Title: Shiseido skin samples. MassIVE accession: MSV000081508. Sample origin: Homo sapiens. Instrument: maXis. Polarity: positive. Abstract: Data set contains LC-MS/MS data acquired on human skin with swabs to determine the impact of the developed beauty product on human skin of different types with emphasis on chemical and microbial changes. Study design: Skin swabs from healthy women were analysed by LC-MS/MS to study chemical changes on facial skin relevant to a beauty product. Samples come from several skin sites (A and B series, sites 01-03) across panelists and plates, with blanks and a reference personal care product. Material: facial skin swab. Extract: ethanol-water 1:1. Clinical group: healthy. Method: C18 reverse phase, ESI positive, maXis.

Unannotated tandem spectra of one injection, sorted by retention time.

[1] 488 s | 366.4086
172.0614:4,
300.8842:7,
364.3901:3,
366.4061:100

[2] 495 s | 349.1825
101.0609:74,
262.0800:46,
312.8482:55,
331.3036:60,
333.1396:100,
347.2153:48

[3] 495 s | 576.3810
133.0871:12,
158.1130:4,
158.9670:7,
161.0836:6,
167.1058:6,
299.1892:6,
310.3062:5,
312.3032:5,
315.7349:6,
327.1970:6,
341.3420:6,
354.2676:5,
366.1455:5,
382.3742:6,
395.2094:6,
411.1219:9,
430.0840:6,
430.3038:5,
439.2606:7,
449.2039:4,
505.7018:4,
518.3796:5,
542.3787:6,
543.4297:5,
546.8301:6,
573.4186:10,
573.7133:6,
573.9102:8,
574.3913:10,
574.5301:4,
576.3852:100

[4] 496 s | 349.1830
116.9099:3,
213.0870:11,
289.7766:3,
293.2546:4,
303.8712:6,
313.2903:6,
329.1520:4,
331.2993:7,
332.3031:5,
347.1887:7,
349.1839:100

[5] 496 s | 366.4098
137.1307:3,
157.0843:4,
163.1468:6,
168.9204:5,
184.8882:3,
279.9015:4,
298.0309:4,
298.2071:6,
300.8784:6,
309.1899:6,
324.8557:2,
336.8990:4,
350.1683:3,
364.3570:3,
364.3947:12,
366.4095:100

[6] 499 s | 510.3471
127.1094:27,
161.1216:28,
169.1119:28,
216.1906:25,
239.8074:26,
243.0879:25,
260.8669:18,
311.3048:26,
342.8445:15,
370.8782:25,
373.2281:37,
399.4250:23,
416.8311:35,
443.3021:13,
444.7235:12,
471.3603:37,
475.1024:25,
476.8461:14,
484.1699:12,
497.3006:36,
499.3614:30,
507.4255:22,
508.3307:16,
510.3452:100

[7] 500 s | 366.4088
155.1055:3,
228.9507:2,
300.8743:4,
312.8770:2,
366.4086:100

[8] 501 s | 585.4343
111.0782:4,
111.1240:4,
123.1181:3,
177.1134:5,
226.1230:3,
305.1638:4,
309.2735:3,
329.3180:3,
331.1736:3,
332.1805:2,
336.2475:3,
352.2000:3,
378.3285:3,
400.7527:2,
427.3223:5,
447.3219:2,
474.8239:2,
525.7682:2,
548.0974:3,
548.8150:3,
550.3378:3,
550.8286:4,
555.7393:2,
566.4084:2,
570.4282:3,
582.3289:5,
582.3936:5,
582.8124:9,
583.4234:11,
583.5244:2,
585.4333:100

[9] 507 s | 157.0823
95.3155:3,
96.1870:5,
98.0599:13,
123.0800:17,
157.0856:100

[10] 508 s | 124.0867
123.0936:14,
124.0362:1,
124.0870:100

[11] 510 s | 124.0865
123.0891:11,
124.0861:100

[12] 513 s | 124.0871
108.1294:1,
124.0868:100
